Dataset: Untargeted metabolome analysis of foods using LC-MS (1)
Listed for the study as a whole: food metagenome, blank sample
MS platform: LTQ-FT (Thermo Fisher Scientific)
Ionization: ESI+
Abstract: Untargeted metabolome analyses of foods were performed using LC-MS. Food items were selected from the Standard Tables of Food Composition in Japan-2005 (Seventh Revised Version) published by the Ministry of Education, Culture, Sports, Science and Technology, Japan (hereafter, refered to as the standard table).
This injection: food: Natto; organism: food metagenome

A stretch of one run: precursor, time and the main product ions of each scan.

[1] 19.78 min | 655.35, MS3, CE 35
424.2086/0.045
442.2632/1.000
620.3730/0.039
637.4656/0.100
638.2757/0.216

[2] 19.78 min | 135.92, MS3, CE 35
94.0475/1.000

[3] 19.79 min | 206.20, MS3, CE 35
71.8564/0.050
134.9234/1.000
159.9194/0.038
164.1015/0.067
168.0429/0.065
173.0684/0.062
188.1021/0.557
189.0669/0.078

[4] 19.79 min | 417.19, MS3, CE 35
188.9942/0.248
287.0452/0.232
304.2140/0.282
330.2514/0.060
355.1430/0.093
381.1522/0.074
399.2079/1.000
400.2561/0.040

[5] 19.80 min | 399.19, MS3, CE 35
171.0287/0.081
269.0833/0.068
286.1331/0.038
312.1893/0.030
353.2038/0.053
355.1755/0.109
363.3130/0.092
381.2296/1.000
382.2742/0.060

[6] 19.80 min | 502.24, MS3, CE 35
183.1211/0.053
201.2589/0.109
202.2924/0.047
255.9563/0.034
270.4586/0.043
299.8629/0.076
302.2301/0.034
317.4596/0.041
319.2336/0.072
369.1849/0.037
371.1631/0.100
373.1901/0.034
375.3010/0.058
388.3338/0.034
389.1993/0.302
415.1523/0.120
422.9225/0.063
440.4734/0.081
441.6541/0.031
466.4294/0.219
467.4751/0.076
470.2890/0.069
484.3606/1.000
485.3431/0.299
488.8335/0.082
492.7853/0.063

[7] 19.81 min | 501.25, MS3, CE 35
187.2534/0.067
202.1319/0.167
256.1214/0.046
273.0642/0.075
282.3566/0.062
315.2055/0.046
338.7758/0.036
352.1549/0.037
354.0218/0.070
359.1121/0.035
369.2152/0.104
370.1165/0.068
371.2397/0.068
384.9659/0.052
387.5627/0.049
388.2521/0.038
389.2898/0.077
396.3207/0.096
397.2097/0.082
401.2617/0.071
402.2594/0.041
410.2318/0.173
412.5110/0.057
416.2984/0.056
435.5847/0.048
438.2365/0.066
439.2449/0.067
440.1050/0.059
453.3216/0.063
455.2718/0.090
456.4133/0.049
465.3566/0.151
466.3172/0.034
467.2715/0.057
483.2781/1.000
484.2799/0.809

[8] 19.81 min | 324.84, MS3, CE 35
163.1124/1.000
167.3682/0.592
250.9384/0.115

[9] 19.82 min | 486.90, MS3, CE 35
325.0829/0.258
354.1369/1.000
402.4936/0.715
469.3746/0.885

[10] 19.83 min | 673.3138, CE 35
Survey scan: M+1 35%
314.1469/0.032
440.1979/0.089
442.2521/0.071
460.3380/1.000
509.2343/0.054
510.3625/0.077
527.3255/0.152
655.3386/0.134
656.3963/0.054

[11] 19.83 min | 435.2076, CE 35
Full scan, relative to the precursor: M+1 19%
203.1809/0.048
330.2357/0.133
399.1956/0.198
417.1928/1.000

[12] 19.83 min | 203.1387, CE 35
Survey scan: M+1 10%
85.8896/1.000
132.0601/0.164
156.9853/0.273
185.0128/0.248

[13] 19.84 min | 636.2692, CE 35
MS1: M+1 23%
244.0974/0.104
245.1436/0.033
271.0959/0.034
307.0429/0.062
324.9460/1.000
342.6890/0.051
357.9946/0.036
359.4348/0.030
456.1804/0.034
486.9055/0.588
504.7973/0.072
554.6918/0.039
617.2883/0.120
618.3022/0.234
619.3035/0.055
626.7747/0.042

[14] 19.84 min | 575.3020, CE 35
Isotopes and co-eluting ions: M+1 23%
217.0569/0.095
226.9884/0.079
234.1296/0.056
258.0814/0.034
312.1396/0.032
313.1087/0.069
330.0594/0.066
331.1461/0.361
342.1020/0.090
349.1845/0.587
415.2369/0.055
425.1945/0.176
443.2325/0.874
460.3386/0.039
462.2821/0.061
488.5959/0.047
539.4291/0.063
540.4124/0.069
556.5489/0.127
557.3212/1.000
558.3779/0.286
565.8633/0.032

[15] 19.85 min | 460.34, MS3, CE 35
199.1068/0.118
216.1349/0.124
217.1183/0.053
227.0576/0.226
234.1508/0.654
314.1649/0.431
345.2965/0.036
363.1206/0.062
373.3165/0.100
424.3423/0.065
425.3257/0.051
442.2318/1.000
443.3159/0.132

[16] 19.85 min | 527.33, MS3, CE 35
314.3665/0.354
380.4302/0.045
395.1637/0.033
404.8926/0.031
422.1423/0.107
491.3972/0.087
492.3563/0.086
499.2526/0.133
509.1880/0.722
510.2742/1.000

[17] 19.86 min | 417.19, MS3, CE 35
171.1113/0.041
189.0424/0.316
287.1057/0.223
304.1081/0.208
312.1713/0.034
330.2743/0.089
355.1607/0.101
381.2835/0.082
399.2114/1.000

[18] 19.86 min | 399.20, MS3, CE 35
171.1239/0.074
268.3927/0.052
269.0410/0.032
294.1317/0.038
312.3119/0.048
353.1575/0.092
355.3066/0.069
363.2910/0.131
381.2730/1.000
382.2589/0.034

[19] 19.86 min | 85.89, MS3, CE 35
69.0614/1.000

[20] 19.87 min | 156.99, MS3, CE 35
85.9566/1.000
88.9443/0.391
114.0280/0.497

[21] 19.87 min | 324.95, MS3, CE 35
81.4017/0.256
145.0771/1.000
162.7823/0.787
289.0106/0.901
307.2249/0.747
308.4890/0.565

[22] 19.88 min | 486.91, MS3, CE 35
149.3487/1.000
271.0279/0.282
324.9975/0.563
327.0000/0.284

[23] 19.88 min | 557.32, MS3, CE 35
199.1363/0.032
226.2880/0.030
227.1626/0.050
258.1738/0.085
285.2320/0.042
314.1532/0.067
331.1861/1.000
425.2620/0.032
443.3085/0.053
444.2779/0.121
495.4075/0.032
522.3487/0.034
539.4160/0.183
540.3726/0.211

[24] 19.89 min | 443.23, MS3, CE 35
129.8706/0.063
183.2285/0.035
189.1026/0.043
199.1593/0.140
200.3643/0.046
215.2003/0.133
217.0667/1.000
227.0221/0.245
312.3103/0.080
324.3080/0.037
330.1135/0.562
340.3653/0.054
342.1822/0.371
398.4160/0.052
399.4207/0.042
415.4091/0.165
425.2386/0.596

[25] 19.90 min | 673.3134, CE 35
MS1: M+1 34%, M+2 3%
314.1846/0.043
440.2197/0.092
442.2534/0.082
460.2707/1.000
509.2258/0.073
510.3532/0.061
527.3248/0.152
654.6948/0.033
655.3821/0.134
656.4485/0.047

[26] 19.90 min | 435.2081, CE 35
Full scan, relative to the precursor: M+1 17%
203.1193/0.068
207.1447/0.031
330.1374/0.138
399.2317/0.179
417.1884/1.000

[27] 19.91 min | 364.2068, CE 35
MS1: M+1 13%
198.9870/0.072
215.1675/0.225
217.0168/0.081
227.8975/0.031
233.0671/0.715
244.1836/0.094
248.1769/0.054
249.1010/0.109
263.1277/0.031
267.8460/0.046
284.3419/0.043
307.7957/0.038
315.3120/0.089
316.3311/0.045
320.2135/0.072
325.2090/0.052
328.2371/0.314
329.1756/0.046
333.3318/0.200
334.0733/0.031
338.1892/0.067
346.2607/0.773
347.3846/0.050
351.8424/0.094
352.7805/0.063
355.2749/1.000
356.1133/0.115
357.7847/0.058

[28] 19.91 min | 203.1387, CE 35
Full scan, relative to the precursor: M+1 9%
85.9597/1.000
132.0253/0.184
156.9749/0.235
185.0344/0.291

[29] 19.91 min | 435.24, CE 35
203.1396/0.100
207.1585/0.031
330.2413/0.133
399.2146/0.167
417.2043/1.000

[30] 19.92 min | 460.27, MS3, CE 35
170.1496/0.038
199.0827/0.107
216.0178/0.108
217.0856/0.109
227.0339/0.182
234.1585/0.696
314.2094/0.443
345.2169/0.035
363.2094/0.038
373.2617/0.130
424.2516/0.056
425.3167/0.038
442.2463/1.000
443.3141/0.145

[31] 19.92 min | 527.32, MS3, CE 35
227.0420/0.039
296.2363/0.030
314.1319/0.220
413.4396/0.054
492.1612/0.085
499.4431/0.033
509.3085/0.461
510.2640/1.000

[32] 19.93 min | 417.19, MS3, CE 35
170.9738/0.036
189.0754/0.313
287.1781/0.198
304.1560/0.164
312.1033/0.054
330.2873/0.077
355.1533/0.090
381.2496/0.056
399.1981/1.000
400.2416/0.038

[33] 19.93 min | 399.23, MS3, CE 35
170.9991/0.059
250.1961/0.040
269.1917/0.043
286.0718/0.080
294.3132/0.090
311.9985/0.069
353.2917/0.039
355.2420/0.229
363.1478/0.068
381.2762/1.000
382.2311/0.051

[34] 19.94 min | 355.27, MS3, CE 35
112.2354/0.113
147.1460/0.116
183.2210/0.224
268.2838/0.046
269.7484/0.274
289.4425/0.781
290.6383/0.230
298.3283/0.451
308.1639/0.225
309.4330/0.046
319.6765/1.000
323.7463/0.463
324.5670/0.229
327.0665/0.230
329.3430/0.056
331.2910/0.200
337.3076/0.081
346.1055/0.281
346.7396/0.875
347.3823/0.368

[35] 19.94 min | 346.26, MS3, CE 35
169.1060/0.076
180.9304/0.071
206.2765/0.097
223.1397/0.047
240.0796/0.057
245.4883/0.099
248.1870/0.118
250.2279/0.073
258.1925/0.263
266.0695/0.144
268.6835/0.060
282.5834/0.062
286.5955/0.117
310.2888/0.062
326.2073/0.054
328.0802/1.000
333.1677/0.034

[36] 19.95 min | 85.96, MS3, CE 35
68.9200/1.000

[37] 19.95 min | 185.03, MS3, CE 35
139.0731/0.083
157.0070/1.000

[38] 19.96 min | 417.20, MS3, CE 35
189.0188/0.256
287.2270/0.190
304.1954/0.181
312.1451/0.056
330.2211/0.100
355.2432/0.066
381.1959/0.086
399.2005/1.000

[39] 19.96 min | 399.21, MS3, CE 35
171.0066/0.049
217.1195/0.033
229.0764/0.030
250.0455/0.040
286.1833/0.057
294.2628/0.074
312.3089/0.064
337.1095/0.044
353.2612/0.063
355.1958/0.231
363.3503/0.077
381.2257/1.000
382.3687/0.044

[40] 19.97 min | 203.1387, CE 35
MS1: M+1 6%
85.9156/1.000
132.0045/0.144
156.9923/0.231
174.7850/0.059
185.0233/0.254
